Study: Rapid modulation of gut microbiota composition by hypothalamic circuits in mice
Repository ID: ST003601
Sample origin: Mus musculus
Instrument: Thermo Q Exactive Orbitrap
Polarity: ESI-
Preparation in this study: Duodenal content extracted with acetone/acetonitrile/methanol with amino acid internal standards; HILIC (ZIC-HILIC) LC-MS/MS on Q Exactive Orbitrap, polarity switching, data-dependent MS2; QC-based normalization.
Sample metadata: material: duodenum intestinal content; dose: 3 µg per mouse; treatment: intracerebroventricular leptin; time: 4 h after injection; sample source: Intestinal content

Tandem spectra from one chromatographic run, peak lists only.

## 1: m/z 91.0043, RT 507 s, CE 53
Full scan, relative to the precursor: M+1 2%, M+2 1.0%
mz,intensity
65.5462,100

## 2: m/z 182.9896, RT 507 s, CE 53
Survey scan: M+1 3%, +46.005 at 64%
mz,intensity
68.9959,100
112.9870,26

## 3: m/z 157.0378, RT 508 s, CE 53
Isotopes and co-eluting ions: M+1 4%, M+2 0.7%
mz,intensity
57.9192,25
91.9877,66
91.9931,73
97.0054,38
98.0089,100
101.0916,28
104.9752,28
115.0358,55

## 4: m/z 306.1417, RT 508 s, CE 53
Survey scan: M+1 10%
mz,intensity
81.8724,30
91.9895,43
97.0054,100
114.0321,83
188.0625,33
275.0315,30
277.7112,32

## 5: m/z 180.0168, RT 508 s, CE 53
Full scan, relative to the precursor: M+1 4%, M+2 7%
mz,intensity
52.7793,82
54.6177,96
54.8638,74
70.0505,93
71.6814,85
72.1301,91
86.7119,82
91.9915,100
115.6574,86
115.7094,91

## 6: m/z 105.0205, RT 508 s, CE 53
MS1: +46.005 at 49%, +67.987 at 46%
mz,intensity
59.0139,57
72.9934,36
75.0089,18
91.9924,25
105.0207,100

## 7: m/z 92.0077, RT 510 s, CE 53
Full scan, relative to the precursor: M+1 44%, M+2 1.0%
mz,intensity
53.3275,84
54.0194,81
54.9472,86
61.7161,100
68.7490,87
81.5775,91

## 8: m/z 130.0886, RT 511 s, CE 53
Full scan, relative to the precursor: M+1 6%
mz,intensity
52.8582,4
56.3051,4
57.5032,3
77.0726,4
91.9934,17
130.0888,100

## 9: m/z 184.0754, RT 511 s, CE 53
mz,intensity
57.0310,8
68.9958,100
69.9992,54
91.9910,20
113.9904,23

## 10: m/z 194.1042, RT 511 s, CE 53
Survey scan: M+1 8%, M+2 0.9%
mz,intensity
64.2941,47
84.5929,43
85.2828,44
91.9927,100
101.3073,43
107.4093,43
132.9928,46
167.3424,45

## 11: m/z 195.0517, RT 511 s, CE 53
mz,intensity
59.0139,100
88.2335,55
131.3855,59
136.9474,59
137.6539,66
191.9982,70

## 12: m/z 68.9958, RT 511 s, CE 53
mz,intensity
51.5244,100

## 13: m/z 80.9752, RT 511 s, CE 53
mz,intensity
66.4924,96
76.5671,100

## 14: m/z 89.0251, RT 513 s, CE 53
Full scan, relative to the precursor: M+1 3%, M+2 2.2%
mz,intensity
51.6268,1
64.7381,2
71.0143,2
89.0251,100

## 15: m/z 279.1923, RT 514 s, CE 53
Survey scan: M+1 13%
mz,intensity
54.4338,9
59.3109,10
73.0654,10
84.3030,9
91.9900,32
109.5873,12
130.0888,100
151.7867,11

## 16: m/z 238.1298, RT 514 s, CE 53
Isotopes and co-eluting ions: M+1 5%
mz,intensity
52.4585,16
62.7473,20
73.6636,17
75.2836,17
80.4883,15
80.7383,14
89.0251,100
127.6814,16
214.7819,18

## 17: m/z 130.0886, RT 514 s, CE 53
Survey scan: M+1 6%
mz,intensity
56.4455,29
58.9330,31
91.9897,100

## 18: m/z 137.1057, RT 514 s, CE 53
mz,intensity
50.9310,71
51.2978,66
51.5206,69
54.3886,77
72.2943,84
73.1563,80
79.3705,93
83.7855,100
87.2351,86
103.0561,84
119.2960,89

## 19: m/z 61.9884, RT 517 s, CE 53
mz,intensity
61.9883,100

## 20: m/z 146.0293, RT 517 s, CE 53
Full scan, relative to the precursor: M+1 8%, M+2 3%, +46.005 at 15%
mz,intensity
51.1896,32
86.5092,40
91.9878,73
91.9932,100
93.3577,47
98.6622,38
111.8529,46

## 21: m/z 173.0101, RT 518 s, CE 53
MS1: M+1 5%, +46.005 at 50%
mz,intensity
51.3037,45
71.0138,79
76.6596,51
91.9925,100
96.2196,52
142.9989,52

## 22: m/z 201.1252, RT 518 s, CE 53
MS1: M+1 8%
mz,intensity
91.9912,21
116.9004,9
130.0885,28
157.1355,43
201.1254,100

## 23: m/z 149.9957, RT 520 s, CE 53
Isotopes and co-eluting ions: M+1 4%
mz,intensity
73.1495,34
79.4820,32
149.9959,100

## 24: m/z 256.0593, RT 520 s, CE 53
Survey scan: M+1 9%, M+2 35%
mz,intensity
61.9884,44
91.0190,54
91.9920,100
170.9745,53

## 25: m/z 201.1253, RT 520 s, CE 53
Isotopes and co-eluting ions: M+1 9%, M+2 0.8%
mz,intensity
54.1875,28
59.0068,25
64.5834,27
65.7219,27
75.2255,31
78.4402,28
79.9579,100
81.6176,30
86.3054,40
91.9915,35

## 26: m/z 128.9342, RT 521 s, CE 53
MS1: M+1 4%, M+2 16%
mz,intensity
60.0767,12
84.9439,49
91.9924,100
126.0172,15

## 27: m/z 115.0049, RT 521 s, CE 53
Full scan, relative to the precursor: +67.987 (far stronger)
mz,intensity
71.0138,55
88.1063,56
91.9883,72
91.9934,100

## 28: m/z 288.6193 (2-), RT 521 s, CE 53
mz,intensity
62.4722,8
66.5279,9
78.9770,9
79.9578,72
80.9657,100
91.9886,13
91.9933,17
130.0176,9
145.5806,12
223.8916,10
261.0135,10
294.1597,11
496.2750,76

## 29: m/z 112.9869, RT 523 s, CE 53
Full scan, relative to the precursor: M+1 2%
mz,intensity
68.9959,100
112.9870,4

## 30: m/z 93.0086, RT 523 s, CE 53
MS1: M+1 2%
mz,intensity
50.0556,49
65.0148,56
93.0103,100

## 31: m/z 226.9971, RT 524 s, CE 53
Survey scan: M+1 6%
mz,intensity
57.0347,30
59.0138,30
71.0142,34
87.0098,38
91.9880,54
91.9942,100
102.9736,27
112.9895,82
188.0311,27

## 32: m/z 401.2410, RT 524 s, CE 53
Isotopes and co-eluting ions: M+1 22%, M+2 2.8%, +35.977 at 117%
mz,intensity
73.0410,43
87.0574,19
91.9878,13
91.9929,24
116.0731,35
130.0888,41
155.8756,15
205.0891,11
247.9784,13
256.2024,41
401.2410,100

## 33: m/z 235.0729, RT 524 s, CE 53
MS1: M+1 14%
mz,intensity
72.0092,30
82.0521,21
91.9897,47
92.0515,25
130.0681,42
131.0393,24
144.0469,100
158.9811,25

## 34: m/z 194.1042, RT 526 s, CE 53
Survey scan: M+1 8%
mz,intensity
52.0120,48
69.9714,57
75.0774,52
91.9926,100
133.0150,57

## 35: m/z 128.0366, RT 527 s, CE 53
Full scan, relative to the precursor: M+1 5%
mz,intensity
56.3631,12
56.4019,14
78.3922,14
124.5595,17
128.0368,100

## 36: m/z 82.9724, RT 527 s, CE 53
mz,intensity
62.2227,85
62.5115,77
71.8787,84
78.4146,100

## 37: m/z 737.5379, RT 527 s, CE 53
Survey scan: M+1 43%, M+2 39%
mz,intensity
78.9594,100
168.0442,2
687.5492,2
737.5444,3

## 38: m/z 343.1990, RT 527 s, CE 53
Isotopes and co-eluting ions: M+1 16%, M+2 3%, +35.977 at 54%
mz,intensity
54.0248,32
91.9881,46
91.9933,63
116.0726,37
130.0889,43
185.1672,48
343.1987,100

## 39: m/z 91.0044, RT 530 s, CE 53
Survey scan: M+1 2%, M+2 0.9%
mz,intensity
52.1660,87
66.0108,83
73.2431,100

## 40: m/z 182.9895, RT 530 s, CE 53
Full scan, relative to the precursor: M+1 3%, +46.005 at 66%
mz,intensity
68.9958,100
112.9871,25
